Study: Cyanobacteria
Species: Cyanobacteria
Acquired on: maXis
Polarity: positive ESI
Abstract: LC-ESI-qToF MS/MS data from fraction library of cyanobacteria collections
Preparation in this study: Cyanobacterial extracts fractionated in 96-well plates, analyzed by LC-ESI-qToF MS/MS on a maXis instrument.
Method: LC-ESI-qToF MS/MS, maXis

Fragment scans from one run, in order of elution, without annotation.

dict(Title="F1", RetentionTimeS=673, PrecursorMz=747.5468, mz_values=[203.051, 226.948, 285.239, 362.931, 469.278, 470.282, 474.938, 497.301, 519.292, 683.424], intensity_values=[292, 615, 365, 261, 999, 350, 455, 268, 649, 373])

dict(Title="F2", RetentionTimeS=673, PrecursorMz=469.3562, mz_values=[200.950, 224.141, 265.960, 268.967, 427.335, 466.354, 466.535, 467.246, 467.312, 467.536], intensity_values=[194, 315, 423, 198, 216, 252, 999, 319, 310, 878])

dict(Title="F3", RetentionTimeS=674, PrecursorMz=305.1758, mz_values=[202.119, 220.896, 235.130, 261.135, 264.863, 283.861, 299.808, 303.106, 303.145], intensity_values=[387, 260, 267, 281, 295, 246, 281, 999, 310])

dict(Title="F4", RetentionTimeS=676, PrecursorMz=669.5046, mz_values=[158.961, 226.952, 294.932, 362.924, 401.938, 430.909, 498.906, 537.919, 567.220, 667.401], intensity_values=[695, 999, 419, 999, 390, 771, 357, 357, 290, 647])

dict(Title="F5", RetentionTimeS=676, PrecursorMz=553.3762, mz_values=[255.283, 441.220, 497.280, 498.284, 499.282, 550.625, 551.354, 551.582, 551.627, 553.375], intensity_values=[62, 80, 999, 363, 87, 210, 110, 65, 161, 77])

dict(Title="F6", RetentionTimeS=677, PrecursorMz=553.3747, mz_values=[312.294, 345.373, 497.276, 498.278, 538.332, 550.591, 551.355, 551.630, 551.841, 553.373], intensity_values=[94, 99, 999, 276, 116, 140, 243, 217, 104, 127])

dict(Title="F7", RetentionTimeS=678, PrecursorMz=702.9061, mz_values=[139.135, 158.963, 226.950, 362.924, 430.911, 432.921, 498.899, 566.894, 636.421, 701.396], intensity_values=[133, 402, 583, 300, 999, 159, 352, 191, 273, 358])

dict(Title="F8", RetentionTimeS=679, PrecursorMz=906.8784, mz_values=[158.967, 226.951, 227.963, 362.923, 430.918, 702.865, 770.845, 837.824, 903.566, 904.569], intensity_values=[139, 999, 110, 141, 265, 108, 126, 108, 265, 455])

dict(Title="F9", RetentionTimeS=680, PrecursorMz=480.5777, mz_values=[122.099, 141.170, 243.949, 256.300, 274.887, 277.914, 441.289, 443.360, 475.276, 477.744], intensity_values=[802, 742, 742, 817, 757, 696, 999, 832, 772, 727])

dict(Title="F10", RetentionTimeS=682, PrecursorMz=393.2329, mz_values=[158.961, 195.102, 226.951, 327.134, 327.218, 333.191, 362.853, 375.155, 391.194, 391.224], intensity_values=[417, 228, 999, 228, 268, 246, 228, 234, 263, 240])

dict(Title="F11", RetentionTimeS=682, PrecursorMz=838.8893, mz_values=[158.961, 226.949, 362.926, 430.908, 566.885, 634.875, 636.430, 637.399, 773.504, 836.566], intensity_values=[186, 999, 286, 301, 204, 248, 210, 235, 193, 151])

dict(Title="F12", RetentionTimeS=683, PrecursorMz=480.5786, mz_values=[77.089, 226.944, 242.285, 256.265, 274.836, 289.179, 338.285, 441.297, 467.294, 478.250], intensity_values=[759, 814, 999, 869, 869, 777, 796, 888, 777, 796])

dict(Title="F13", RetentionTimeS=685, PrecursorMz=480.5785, mz_values=[149.021, 223.861, 243.282, 254.282, 273.091, 296.331, 311.948, 332.723, 441.301, 477.381], intensity_values=[857, 749, 892, 981, 785, 785, 999, 910, 874, 839])

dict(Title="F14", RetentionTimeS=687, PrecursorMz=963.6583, mz_values=[218.980, 227.008, 431.022, 522.726, 531.617, 659.524, 707.538, 795.621, 960.934, 961.979], intensity_values=[296, 999, 376, 654, 296, 549, 333, 333, 425, 376])

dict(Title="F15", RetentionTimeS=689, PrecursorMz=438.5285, mz_values=[161.958, 182.945, 198.026, 233.049, 236.226, 348.348, 349.316, 421.159, 435.880, 436.271], intensity_values=[806, 841, 753, 806, 911, 806, 999, 789, 806, 789])

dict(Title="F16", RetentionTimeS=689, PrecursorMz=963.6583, mz_values=[227.012, 289.298, 363.010, 388.951, 402.027, 522.727, 555.342, 590.426, 659.530, 862.683], intensity_values=[999, 292, 286, 359, 303, 623, 275, 286, 359, 298])

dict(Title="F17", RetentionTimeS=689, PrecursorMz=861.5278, mz_values=[191.149, 431.015, 583.408, 605.391, 690.693, 797.615, 858.740, 858.904, 859.671, 859.755], intensity_values=[362, 537, 396, 630, 389, 382, 530, 389, 443, 999])

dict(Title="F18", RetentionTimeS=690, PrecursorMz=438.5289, mz_values=[215.256, 242.274, 245.016, 307.180, 343.703, 368.666, 372.180, 395.352, 405.208, 420.155], intensity_values=[999, 739, 619, 510, 510, 510, 521, 543, 500, 565])

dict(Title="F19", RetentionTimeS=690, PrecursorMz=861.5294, mz_values=[226.954, 567.216, 583.251, 605.236, 606.240, 790.490, 795.426, 796.424, 797.428, 859.541], intensity_values=[321, 279, 926, 733, 367, 311, 426, 463, 325, 999])

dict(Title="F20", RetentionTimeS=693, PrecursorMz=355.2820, mz_values=[121.102, 122.979, 169.041, 185.044, 187.067, 259.164, 262.126, 284.168, 302.145, 353.265], intensity_values=[656, 593, 547, 890, 765, 547, 999, 718, 640, 749])

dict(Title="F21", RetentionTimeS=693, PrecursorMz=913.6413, mz_values=[226.949, 496.573, 631.324, 631.470, 632.338, 685.373, 751.517, 783.426, 909.657, 911.615], intensity_values=[999, 689, 878, 508, 706, 628, 611, 603, 999, 766])

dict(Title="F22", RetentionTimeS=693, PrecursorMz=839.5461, mz_values=[158.960, 226.951, 362.922, 566.891, 613.472, 702.875, 770.849, 835.448, 836.454, 837.465], intensity_values=[291, 999, 164, 353, 303, 214, 171, 284, 159, 150])

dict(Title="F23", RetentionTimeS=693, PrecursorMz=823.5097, mz_values=[184.071, 200.952, 226.950, 285.123, 567.217, 568.243, 583.250, 584.255, 595.265, 821.467], intensity_values=[280, 280, 590, 280, 766, 427, 999, 286, 427, 415])

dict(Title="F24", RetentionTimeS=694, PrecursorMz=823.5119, mz_values=[226.951, 522.633, 556.223, 567.218, 569.225, 583.249, 584.263, 779.903, 821.458, 821.578], intensity_values=[999, 381, 375, 719, 369, 946, 375, 381, 500, 416])

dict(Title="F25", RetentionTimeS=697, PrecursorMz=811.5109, mz_values=[230.996, 273.177, 362.933, 365.131, 382.359, 555.222, 557.217, 583.255, 809.444, 809.631], intensity_values=[138, 215, 163, 148, 168, 658, 183, 999, 487, 144])

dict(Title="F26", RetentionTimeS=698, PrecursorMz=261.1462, mz_values=[124.894, 180.942, 184.217, 190.979, 233.111, 241.901, 252.907, 257.095, 258.099, 259.115], intensity_values=[380, 380, 457, 390, 447, 409, 466, 780, 447, 999])

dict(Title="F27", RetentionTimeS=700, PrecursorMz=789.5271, mz_values=[226.953, 248.996, 325.238, 515.886, 557.232, 563.464, 564.471, 785.434, 786.562, 787.460], intensity_values=[271, 263, 482, 271, 247, 999, 344, 445, 324, 291])

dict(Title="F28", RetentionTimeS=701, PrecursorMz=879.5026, mz_values=[270.989, 522.596, 555.222, 583.250, 584.259, 809.445, 811.463, 812.464, 813.468, 814.462], intensity_values=[59, 118, 89, 242, 64, 85, 999, 429, 242, 93])

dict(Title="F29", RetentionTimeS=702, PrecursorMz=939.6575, mz_values=[158.966, 226.956, 522.597, 523.598, 659.359, 660.366, 683.362, 783.444, 870.101, 904.537], intensity_values=[298, 607, 439, 539, 999, 314, 476, 319, 403, 298])

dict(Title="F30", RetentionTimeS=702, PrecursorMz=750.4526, mz_values=[494.566, 680.447, 693.353, 709.382, 710.384, 711.383, 712.383, 713.391, 746.866, 747.847], intensity_values=[106, 72, 104, 999, 340, 366, 272, 116, 80, 93])

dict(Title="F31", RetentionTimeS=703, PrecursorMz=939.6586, mz_values=[226.952, 291.229, 494.569, 522.603, 523.604, 659.362, 660.363, 683.362, 684.352, 778.552], intensity_values=[809, 349, 337, 607, 595, 999, 435, 435, 429, 398])

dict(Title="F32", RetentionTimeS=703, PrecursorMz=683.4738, mz_values=[137.131, 185.135, 227.117, 291.124, 379.921, 419.230, 613.352, 617.459, 668.545, 681.533], intensity_values=[657, 871, 614, 671, 585, 585, 999, 599, 585, 871])

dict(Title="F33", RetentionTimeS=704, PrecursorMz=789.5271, mz_values=[313.273, 325.226, 353.266, 563.464, 564.465, 565.461, 709.365, 786.840, 787.456, 787.667], intensity_values=[215, 246, 148, 999, 523, 186, 138, 154, 229, 144])

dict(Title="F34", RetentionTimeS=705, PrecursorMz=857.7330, mz_values=[243.942, 263.159, 270.984, 305.136, 494.565, 583.248, 605.252, 786.421, 821.428, 855.685], intensity_values=[560, 581, 601, 785, 999, 571, 938, 652, 622, 795])

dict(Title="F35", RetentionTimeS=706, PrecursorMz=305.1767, mz_values=[99.126, 135.053, 137.959, 225.105, 235.132, 260.040, 263.127, 266.063, 303.142, 303.198], intensity_values=[299, 207, 218, 230, 241, 253, 212, 230, 999, 224])

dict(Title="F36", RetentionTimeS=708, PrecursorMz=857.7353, mz_values=[166.059, 193.118, 226.953, 267.002, 305.137, 583.254, 605.243, 606.243, 631.483, 821.455], intensity_values=[348, 338, 295, 211, 267, 999, 218, 331, 208, 264])

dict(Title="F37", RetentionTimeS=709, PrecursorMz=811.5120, mz_values=[270.985, 273.180, 329.029, 555.221, 556.229, 557.229, 583.254, 584.258, 585.261, 809.446], intensity_values=[185, 101, 155, 610, 162, 93, 999, 299, 81, 178])

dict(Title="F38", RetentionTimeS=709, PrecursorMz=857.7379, mz_values=[235.091, 323.191, 329.023, 438.502, 531.404, 583.247, 584.259, 605.228, 606.245, 854.743], intensity_values=[195, 162, 322, 176, 198, 999, 192, 615, 165, 173])

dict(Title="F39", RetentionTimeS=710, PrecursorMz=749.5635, mz_values=[469.280, 693.342, 709.382, 710.386, 711.384, 712.382, 713.384], intensity_values=[61, 36, 999, 460, 395, 176, 33])

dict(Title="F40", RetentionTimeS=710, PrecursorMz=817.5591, mz_values=[583.256, 585.244, 749.519, 750.528, 799.638, 813.465, 814.470, 815.051, 815.512, 815.665], intensity_values=[211, 179, 516, 223, 161, 484, 377, 182, 999, 168])

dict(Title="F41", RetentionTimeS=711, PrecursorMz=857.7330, mz_values=[270.985, 323.191, 531.409, 583.254, 584.256, 605.235, 606.251, 811.454, 854.701, 855.674], intensity_values=[347, 426, 319, 999, 398, 522, 555, 301, 324, 351])

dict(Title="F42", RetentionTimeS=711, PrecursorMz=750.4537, mz_values=[693.353, 709.380, 710.384, 711.380, 712.384, 713.386], intensity_values=[57, 999, 455, 478, 236, 55])

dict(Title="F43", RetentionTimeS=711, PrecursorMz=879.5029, mz_values=[345.016, 555.218, 556.224, 583.255, 584.258, 811.459, 811.598, 812.464, 813.467, 814.459], intensity_values=[41, 118, 85, 153, 63, 999, 48, 521, 243, 64])

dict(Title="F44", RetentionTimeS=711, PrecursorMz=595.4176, mz_values=[158.962, 226.953, 256.962, 294.942, 492.545, 526.295, 552.299, 553.426, 592.378, 592.459], intensity_values=[504, 738, 457, 999, 570, 738, 457, 485, 504, 476])

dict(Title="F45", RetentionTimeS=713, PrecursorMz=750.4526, mz_values=[653.312, 693.347, 695.348, 709.379, 710.381, 711.378, 712.382, 713.383], intensity_values=[32, 65, 32, 999, 452, 406, 162, 65])

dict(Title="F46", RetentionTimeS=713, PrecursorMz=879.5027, mz_values=[273.179, 329.024, 522.604, 555.215, 583.249, 584.250, 811.460, 812.463, 813.459, 814.465], intensity_values=[79, 61, 58, 143, 179, 111, 999, 586, 272, 65])

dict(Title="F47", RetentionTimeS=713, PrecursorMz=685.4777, mz_values=[125.130, 172.113, 271.072, 362.944, 385.916, 413.190, 415.118, 447.904, 681.359, 683.432], intensity_values=[103, 99, 97, 90, 101, 92, 90, 136, 90, 999])

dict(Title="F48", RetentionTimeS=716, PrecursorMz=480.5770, mz_values=[158.962, 172.111, 256.297, 275.173, 286.223, 388.242, 436.996, 438.461, 448.296, 451.204], intensity_values=[584, 738, 600, 676, 584, 600, 999, 584, 661, 753])

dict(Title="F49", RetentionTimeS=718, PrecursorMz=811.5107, mz_values=[270.986, 273.181, 329.026, 555.220, 556.226, 557.222, 583.253, 584.260, 585.256, 586.242], intensity_values=[246, 91, 102, 930, 283, 104, 999, 212, 166, 90])

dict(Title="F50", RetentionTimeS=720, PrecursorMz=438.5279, mz_values=[154.124, 234.932, 353.060, 354.112, 396.244], intensity_values=[702, 547, 562, 999, 734])

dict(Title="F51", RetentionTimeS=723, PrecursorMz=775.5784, mz_values=[226.952, 313.273, 331.231, 494.565, 497.309, 498.309, 519.289, 523.322, 771.499, 772.494], intensity_values=[696, 469, 363, 706, 999, 414, 439, 444, 444, 383])

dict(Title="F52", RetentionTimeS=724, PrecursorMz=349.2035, mz_values=[165.119, 195.062, 207.068, 235.022, 302.261, 346.203, 347.114, 347.168, 347.261], intensity_values=[526, 539, 486, 657, 526, 486, 526, 999, 421])

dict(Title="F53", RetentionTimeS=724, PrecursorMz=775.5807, mz_values=[243.086, 495.568, 497.310, 498.313, 519.302, 522.593, 524.321, 772.493, 773.488, 773.876], intensity_values=[500, 561, 999, 569, 546, 523, 515, 684, 599, 630])

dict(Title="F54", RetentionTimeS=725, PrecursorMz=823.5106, mz_values=[226.955, 270.988, 430.911, 567.223, 568.227, 583.252, 584.263, 585.253, 753.554, 754.553], intensity_values=[558, 436, 319, 999, 284, 994, 500, 314, 328, 436])

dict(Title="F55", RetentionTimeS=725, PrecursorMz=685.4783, mz_values=[157.104, 158.964, 240.048, 293.178, 300.972, 317.117, 324.255, 494.562, 675.453, 683.436], intensity_values=[80, 106, 82, 89, 80, 100, 83, 138, 99, 999])

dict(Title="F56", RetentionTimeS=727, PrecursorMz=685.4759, mz_values=[155.072, 200.105, 271.148, 333.156, 362.929, 366.922, 401.260, 535.364, 683.433, 683.652], intensity_values=[138, 144, 154, 141, 141, 138, 151, 154, 999, 239])

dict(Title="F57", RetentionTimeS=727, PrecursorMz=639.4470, mz_values=[63.078, 192.982, 197.974, 316.195, 317.074, 522.375, 569.310, 603.219, 623.535, 637.415], intensity_values=[500, 394, 394, 500, 412, 429, 631, 455, 657, 999])

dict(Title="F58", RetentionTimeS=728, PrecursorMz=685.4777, mz_values=[264.126, 327.871, 394.311, 555.246, 618.557, 665.468, 680.953, 682.605, 683.360, 683.434], intensity_values=[76, 89, 74, 74, 72, 85, 72, 103, 93, 999])

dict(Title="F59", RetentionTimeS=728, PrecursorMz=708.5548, mz_values=[383.142, 439.206, 495.268, 496.271, 497.270, 551.331, 552.334, 607.391, 663.455, 664.457], intensity_values=[127, 237, 999, 293, 107, 550, 151, 182, 618, 289])

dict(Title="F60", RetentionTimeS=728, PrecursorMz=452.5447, mz_values=[184.886, 207.102, 226.943, 229.064, 280.079, 407.167, 450.252, 450.286], intensity_values=[530, 666, 605, 681, 605, 651, 651, 999])
